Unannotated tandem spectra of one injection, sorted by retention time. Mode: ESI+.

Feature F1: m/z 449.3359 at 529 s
59.0629 100
449.3383 98
195.0337 26
391.0635 10
387.0854 9
196.0497 9
116.9702 7
196.0343 7
389.0469 6
255.1546 5
255.0058 5
232.9792 5
197.0469 5
330.9904 3

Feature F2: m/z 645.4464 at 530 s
610.5775 100
645.4401 48
343.3112 46
342.3092 40
344.3145 23
341.3054 16
609.5715 10
608.5750 6
628.5906 6

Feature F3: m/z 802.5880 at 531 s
427.2515 100
359.3163 73
341.3058 51
184.0735 29
483.3871 19
802.5889 19
785.5631 12
267.2686 9
185.0773 4
767.5403 3

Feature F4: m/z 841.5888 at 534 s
647.5571 100
841.5885 82
217.0183 54
184.0737 3

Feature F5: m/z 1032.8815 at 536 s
391.2852 100
607.5707 66
1032.8728 21
642.6060 18
149.0241 13
279.1583 8
341.3035 5
261.1501 5
955.5583 4
167.0337 4
625.5704 3
838.6490 3
937.5579 3
838.6161 3
408.3143 2
1015.6821 2
195.0390 2

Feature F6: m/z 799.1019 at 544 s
411.0470 100
217.0182 59
605.0747 32
799.1042 20
587.0613 5
393.0359 3

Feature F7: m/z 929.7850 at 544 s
929.7875 100
59.0628 3
870.6478 3
902.4655 2
871.4268 1
871.6936 1

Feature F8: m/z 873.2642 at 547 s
873.2687 100
184.0736 8
59.0630 7
815.7100 2
195.0355 2
575.5004 1
185.0748 1
814.6974 1
855.7197 1
599.5007 1
613.5021 1
196.0378 1
856.7275 1
856.6685 1
842.6156 1
780.5411 1
760.2409 1

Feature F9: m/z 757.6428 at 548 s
757.6423 100
675.6219 11
184.0742 10
672.6385 5
653.5660 5
740.6011 4
59.0656 3
675.6392 3
740.5895 2
59.0588 1
195.0306 1

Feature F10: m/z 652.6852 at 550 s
634.6500 100
284.2954 15
368.3902 9
302.3065 8
616.6384 7
266.2819 6

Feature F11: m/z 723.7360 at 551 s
59.0628 100
647.6525 32
663.5300 26
323.2259 25
370.3527 13
663.5000 11
523.5388 9
706.5049 8
426.3643 7
721.3449 7
379.2448 7
665.6458 6
341.2469 6
608.5686 6
264.2652 5
721.4056 5
369.3486 5
60.0663 5
624.6517 5

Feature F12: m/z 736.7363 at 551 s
736.7261 100
701.5724 39
719.5871 22
431.2760 19
718.6047 12
179.0019 11
719.6106 10
59.0627 10
577.5048 9
683.5627 9
576.5057 7
701.6228 6
719.5247 6
438.3536 6
449.2904 4
465.3877 4
463.3652 4
431.2975 4
660.6514 4
194.9957 4
593.3804 4
449.3040 3

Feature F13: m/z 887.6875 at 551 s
590.4858 100
870.7301 46
600.5057 45
589.4834 44
588.4727 26
602.5246 26
599.5089 22
601.5137 14
587.4725 12
592.5081 11
614.4844 5
574.4912 4
263.2372 3
616.4982 3
843.5641 3
591.5051 3
686.6460 3
852.7156 3
576.5025 3
827.5190 2

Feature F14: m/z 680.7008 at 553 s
680.6981 100
663.4544 72
607.3844 22
495.2656 21
369.3505 17
59.0624 14
551.3316 13
367.3321 7
645.5610 7
662.6703 6
439.2105 5
663.5801 5
365.3223 4
678.4581 4
383.3348 3
360.3729 3
551.3581 3

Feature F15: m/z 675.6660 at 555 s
640.6266 100
360.3527 38
675.6567 7
658.6370 3

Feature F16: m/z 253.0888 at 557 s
195.0365 100
116.9687 75
59.0633 46
253.0889 12
134.9786 8
88.9377 3
152.9906 3
114.9535 3

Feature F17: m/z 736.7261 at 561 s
736.7255 100
463.3768 30
439.3808 29
575.5045 25
437.3624 15
549.4835 14
59.0628 11
521.4542 11
491.4105 10
701.5744 8
465.3952 8
547.4778 8
493.4274 6
637.6679 6
519.4451 6
603.5372 6
719.6016 4
660.6713 4
734.3456 3
636.6667 3
577.5165 2
431.2811 2

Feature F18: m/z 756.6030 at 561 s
756.6083 100
696.5879 36
337.2443 16
355.2596 4
184.0730 4
714.6021 3
397.2889 2
633.5545 1
100.1128 1
483.3543 1
641.6102 1

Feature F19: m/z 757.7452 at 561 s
757.7425 100
675.5908 53
100.1131 33
697.5946 16
337.2422 10
697.5722 9
338.2461 9
184.0749 5
355.2514 5
740.6462 4
356.2631 4
357.2721 2
755.3498 2
740.5859 2
83.0861 2
699.6564 2
696.5837 2
722.6462 1

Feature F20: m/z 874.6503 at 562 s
680.6159 100
874.6522 76
217.0169 45
857.7181 6
575.4800 5
577.4781 4
601.5264 4
195.0364 3
815.5995 3
589.4952 2
525.3990 2

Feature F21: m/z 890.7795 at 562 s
890.7719 100
855.7440 37
591.4877 18
577.5181 14
601.5208 13
593.5052 12
873.7479 11
590.4877 10
592.5031 10
573.4878 10
603.5261 9
617.5038 9
575.5047 8
576.5092 7
599.5023 7
616.5006 7
602.5268 7
589.4831 5
837.7407 4
615.5013 3
261.2213 2
619.5256 2

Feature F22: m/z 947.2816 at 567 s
947.2830 100
571.3317 16
572.3330 8
359.3177 6
360.3185 5
59.0627 5
484.3866 4
570.3382 4
341.3017 4
473.2245 3
930.6542 3
930.6219 2
485.3857 2
483.3980 2
268.2724 2
599.4327 2
362.3271 2
555.2896 2
342.3161 2
554.3049 2
490.2185 2
267.2638 2

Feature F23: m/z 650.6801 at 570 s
650.6801 100
632.6658 31
282.3173 12
368.3885 4
296.3336 4
624.6272 3
268.3029 3
264.2679 3
382.4064 2
311.2988 2
648.6119 1
614.6133 1
300.3199 1
282.2739 1
340.3637 1
314.3442 1
300.3360 1
354.3632 1

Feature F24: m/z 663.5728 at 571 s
663.5655 100
369.3517 99
295.2272 29
277.2167 13
607.3862 5
495.2688 5
551.3248 4
161.1332 4
293.2072 3
243.2106 3
607.4056 3
147.1196 3
179.1416 3
287.2829 3
294.2150 2
259.2425 2
551.3528 2
179.1770 2
135.1183 2
205.1931 2
229.1927 2
439.1930 2

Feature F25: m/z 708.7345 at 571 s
708.7349 100
369.3523 12
59.0620 12
411.3624 12
703.5521 6
690.6967 6
411.3521 6
673.5775 2
650.6906 2
472.4925 2
691.5422 1
691.5867 1
133.0981 1
690.7241 1

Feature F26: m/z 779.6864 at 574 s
779.6865 100
744.6257 14
59.0624 11
474.3320 2
762.6354 2
221.0469 2
726.6038 2
743.4558 2
473.3340 1
732.5943 1
492.3439 1
222.0482 1
744.6761 1
237.0440 1
508.3347 1
714.5661 1
726.6341 1
210.0150 1
193.0163 1

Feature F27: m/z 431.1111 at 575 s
237.0832 100
195.0361 70
116.9684 16
431.1164 10
134.9763 3

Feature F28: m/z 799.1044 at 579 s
411.0471 100
217.0183 50
605.0776 33
799.1125 18
493.4252 6
587.0614 6
545.4636 4
393.0366 4
547.4672 2
491.4019 2

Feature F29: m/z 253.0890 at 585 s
195.0372 100
116.9685 64
59.0634 41
134.9792 5
152.9880 2
114.9530 2
88.9377 2

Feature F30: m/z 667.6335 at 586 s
667.6331 100
59.0631 31
370.3521 8
367.3366 7
369.3596 6
175.1480 2
369.3401 1

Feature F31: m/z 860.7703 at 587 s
549.4877 100
843.7097 23
577.5186 22
551.5026 22
575.5051 14
587.4626 6
547.4725 6
545.4579 5
573.4844 4
601.5184 4
313.2729 4
825.6960 3
571.4656 3
561.4484 3
603.5312 2
59.0626 2

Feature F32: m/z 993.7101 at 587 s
195.0357 100
993.7123 78
116.9677 5
933.6335 5
799.6437 4
647.4916 4
848.6646 3
847.6916 3
847.6587 2
134.9778 2
671.4902 2

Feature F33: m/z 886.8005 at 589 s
575.5029 100
869.7222 25
577.5185 22
613.4818 6
851.7108 4
573.4860 3
313.2735 3
603.5336 3
589.4817 2

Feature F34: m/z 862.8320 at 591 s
603.5339 100
575.5013 96
862.8223 79
847.6829 9
549.4819 7
577.5251 7
563.4629 7
845.7221 6
547.4691 6
589.4817 3
845.6953 3
59.0632 3
550.4921 3
578.5270 2
551.4984 2

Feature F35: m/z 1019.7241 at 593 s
1019.7264 100
195.0360 90
116.9684 5
873.6986 3
674.5325 3
899.6944 2
697.5220 2

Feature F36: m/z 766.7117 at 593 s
493.4247 100
521.4553 66
467.4093 64
549.4855 48
577.5190 44
495.4392 41
523.4709 24
551.5012 13
465.3930 5
749.6655 3

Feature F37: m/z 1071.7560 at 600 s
1071.7527 100
195.0361 98
877.7119 39
876.7153 7
116.9679 4
849.6829 3
876.6833 2

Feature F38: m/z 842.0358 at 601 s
575.4997 100
603.5307 59
569.4611 44
545.4549 24
825.6931 22
521.4522 20
597.4711 20
824.7386 20
825.6716 20
783.5874 19
547.4678 16
824.6734 16
559.5668 11
495.4402 10
573.4808 9
543.4443 9
601.5257 9
599.5077 8
573.4991 7
547.4194 7
545.4993 7
571.4662 7

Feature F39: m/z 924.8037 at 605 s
605.5461 100
607.5626 52
601.5123 27
599.5012 23
907.7609 22
597.4897 15
889.8126 15
879.7448 14
602.5114 14
577.5159 13
603.5233 11
907.8339 11
626.5164 10
625.5099 9
627.5261 8
600.5034 6
59.0631 5
509.3888 5
604.5315 5
493.3839 4
467.3737 4
623.4960 4

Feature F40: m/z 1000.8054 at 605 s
625.4667 100
1000.8123 74
122.0826 11
285.1730 7
918.6947 4
551.4320 3
130.1242 2

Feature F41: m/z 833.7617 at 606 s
536.4757 100
562.4914 56
574.4901 54
535.4722 54
560.4733 38
576.5065 37
548.4735 35
588.5055 35
561.4868 31
573.4869 27
816.7098 23
534.4611 23
575.5031 17
547.4715 17
559.4716 15
538.4920 14
533.4577 14
587.5068 13
602.5211 12
537.4899 9
590.5190 9
546.4606 9

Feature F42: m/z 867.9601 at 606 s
580.5254 100
564.8010 49
578.5178 39
611.8729 38
807.6512 26
601.5175 25
594.5627 21
579.5175 20
563.7740 20
547.4653 20
850.7449 20
607.5444 19
579.5375 19
523.4793 18
552.5012 17
850.8107 16
565.8010 16
570.5538 16
563.7938 15
608.5575 14
565.7906 13
814.7238 13

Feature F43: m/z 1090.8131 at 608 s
237.0838 100
1090.8063 27
195.0365 16
238.0853 13
1025.6057 6
902.7157 5
926.7235 4
901.7267 4
926.7076 3
116.9687 3
184.0685 3
901.7012 3
896.7264 2
875.6945 2

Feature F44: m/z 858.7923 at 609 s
561.4868 100
599.5028 65
841.7267 39
601.5176 34
563.5032 26
559.4717 26
573.4874 24
587.5027 21
585.4874 17
575.5023 11
823.7157 5
263.2373 4
337.2735 4
571.4724 4
589.5163 3
339.2890 3
261.2220 3
577.5170 3
855.9946 3

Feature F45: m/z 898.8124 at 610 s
881.7492 100
601.5104 97
600.5058 79
599.4971 63
603.5251 50
602.5223 45
598.4907 38
576.5061 35
577.5095 33
575.5003 17
625.5112 16
863.7370 12
597.4852 12
624.5047 10
627.5244 10
626.5219 7
574.4879 6
895.8915 5
339.2858 5
338.2769 5
337.2735 4
605.5393 4

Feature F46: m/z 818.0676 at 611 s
518.5301 100
800.7897 90
520.5428 30
184.0739 29
759.5790 25
521.4573 21
538.5508 16
252.2671 14
233.1902 10
519.4350 10
545.4505 8
783.6883 8
520.4794 6
800.8474 6
577.5501 5
573.4939 5
185.0838 4
577.5212 3
574.4897 3
523.4759 3
538.5708 3

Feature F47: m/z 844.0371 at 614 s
547.4752 100
577.5223 77
786.5925 73
545.4485 61
575.4926 56
576.5121 52
571.4605 52
250.2462 46
544.5324 43
547.4580 41
546.5490 41
544.5537 37
599.5162 36
573.4968 35
577.5029 28
184.0756 24
599.4893 21
827.7328 17
549.5126 14
545.4804 14
83.0848 11
826.8012 8

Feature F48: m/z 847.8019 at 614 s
550.4902 100
574.4913 92
576.5059 87
549.4878 76
602.5231 74
548.4763 71
573.4885 61
575.5035 58
547.4731 49
830.7324 38
601.5202 37
578.5234 9
812.7219 8
552.5095 8
604.5383 7
263.2384 6
845.0314 6
551.5032 5
577.5195 5
264.2417 3
313.2748 3
237.2228 3

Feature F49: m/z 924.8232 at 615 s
907.7651 100
602.5219 99
603.5261 98
627.5251 53
625.5099 51
626.5193 50
601.5149 40
624.5050 31
651.5247 31
576.5057 30
577.5084 27
650.5234 24
605.5415 13
575.5017 11
604.5393 10
623.5026 10
339.2881 8
429.3732 8
889.7573 7
288.2408 7
287.2376 7
340.2923 7

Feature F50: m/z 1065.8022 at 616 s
237.0824 100
877.7214 24
903.7404 24
184.0739 18
195.0380 17
1065.8069 12
873.7556 11
1005.7198 10
1047.9182 10
211.0336 7
904.7258 6
1048.6879 6
903.7872 5
116.9683 4
1006.7317 3
1005.6692 3
623.5305 3
599.4885 3
576.5156 2
575.4960 2

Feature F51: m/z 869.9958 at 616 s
573.4874 100
597.4851 88
549.4883 69
853.7391 57
563.5316 45
571.4667 43
603.5370 42
811.6047 38
811.6603 38
599.5111 35
551.4984 33
575.5183 32
596.5762 31
313.2663 27
598.5687 27
575.4822 26
572.4740 26
598.4774 23
184.0688 22
523.4656 22
577.5197 19
547.4672 18

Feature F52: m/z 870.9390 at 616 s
573.4883 100
853.7283 71
575.5011 58
599.5008 57
597.4894 54
549.4838 53
603.5305 41
571.4726 28
551.5027 19
601.5187 13
233.1888 13
523.4709 12
313.2751 9
625.5189 8
577.5168 7
261.2198 6
547.4752 5
835.7111 5
337.2751 4
287.2365 4
867.9400 4
569.4586 3

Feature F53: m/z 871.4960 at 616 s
854.7278 100
574.4901 98
600.5036 73
575.5001 73
598.4891 69
576.5061 60
573.4921 57
604.5366 51
599.5059 48
550.4915 45
549.4896 37
597.4906 31
572.4736 28
603.5278 23
571.4731 22
601.5146 19
602.5151 17
551.5055 16
813.6519 15
552.4986 14
233.1902 14
577.5302 13

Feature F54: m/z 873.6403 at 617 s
576.5036 100
600.5045 87
856.7438 87
575.5002 84
599.5007 66
574.4899 50
602.5199 44
573.4866 36
578.5205 35
601.5187 26
577.5174 24
838.7346 15
263.2371 10
870.9672 8
313.2742 5
261.2214 5
264.2403 4
337.2744 4
604.5375 4
855.7419 4
245.2264 3
314.2775 3

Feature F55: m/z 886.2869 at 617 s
886.2944 100
581.8347 59
867.8334 36
613.8929 31
599.4998 22
600.5033 17
576.5030 17
575.4996 16
589.5179 15
574.4871 11
564.5110 10
602.5183 10
868.8419 9
601.5196 9
573.4859 9
578.5181 8
868.7617 8
577.5166 7
856.7417 7
590.5239 5
587.6008 5
582.8426 5

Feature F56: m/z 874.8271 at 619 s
577.5082 100
576.5046 96
601.5092 90
857.7482 79
600.5056 75
575.4980 68
579.5242 34
574.4904 34
578.5211 33
603.5249 26
599.5030 25
602.5211 21
573.4866 12
839.7378 11
871.9614 7
263.2363 5
261.2216 4
264.2407 4
314.2770 4
313.2744 4
262.2251 3
605.5400 3

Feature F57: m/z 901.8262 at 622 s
884.7695 100
602.5158 86
603.5253 72
601.5094 69
604.5298 66
579.5247 62
578.5193 49
580.5269 46
600.5032 39
628.5272 32
627.5255 28
577.5106 25
605.5375 21
606.5435 17
597.8630 13
576.5063 12
599.4992 12
626.5223 11
866.7598 11
59.0628 10
613.8945 7
340.2943 6

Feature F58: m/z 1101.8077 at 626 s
1101.7960 100
195.0363 92
907.7593 12
879.7353 9
116.9675 4
906.7368 4
1041.7794 3
907.7292 3
874.7985 2

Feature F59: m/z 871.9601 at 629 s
572.5734 100
575.5029 62
574.5889 46
599.5000 37
573.4814 34
574.5048 32
598.5019 30
598.5950 26
854.8193 19
600.6212 19
600.4927 17
854.7150 16
854.8452 15
576.5168 15
854.7468 14
250.2583 13
597.4906 12
601.5248 11
577.5195 10
813.6710 8
600.5970 8
601.4915 7

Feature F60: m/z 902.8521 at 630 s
603.5256 100
602.5213 86
605.5400 74
604.5372 72
601.5153 58
885.7811 57
600.5073 25
629.5422 13
628.5379 9
599.5029 8
867.7700 7
577.5139 7
578.5214 7
579.5247 6
899.9026 6
576.5055 4
263.2373 3
607.5565 3
265.2521 3
339.2890 3
606.5534 3
627.5334 3

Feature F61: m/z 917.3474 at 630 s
612.8840 100
917.3423 90
613.8912 72
611.8795 15
614.8959 9

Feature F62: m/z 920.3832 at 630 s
615.8988 100
614.8958 83
613.8922 33
612.8851 5
616.9023 4

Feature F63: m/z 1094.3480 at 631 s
1094.3439 100
195.0363 87
237.0824 15
116.9684 4
196.0425 3
1028.8350 2

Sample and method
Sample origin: Homo sapiens
Sample: method: positive mode QTOF; clinical group: bipolar disorder (type I); material: fasted plasma
Dataset: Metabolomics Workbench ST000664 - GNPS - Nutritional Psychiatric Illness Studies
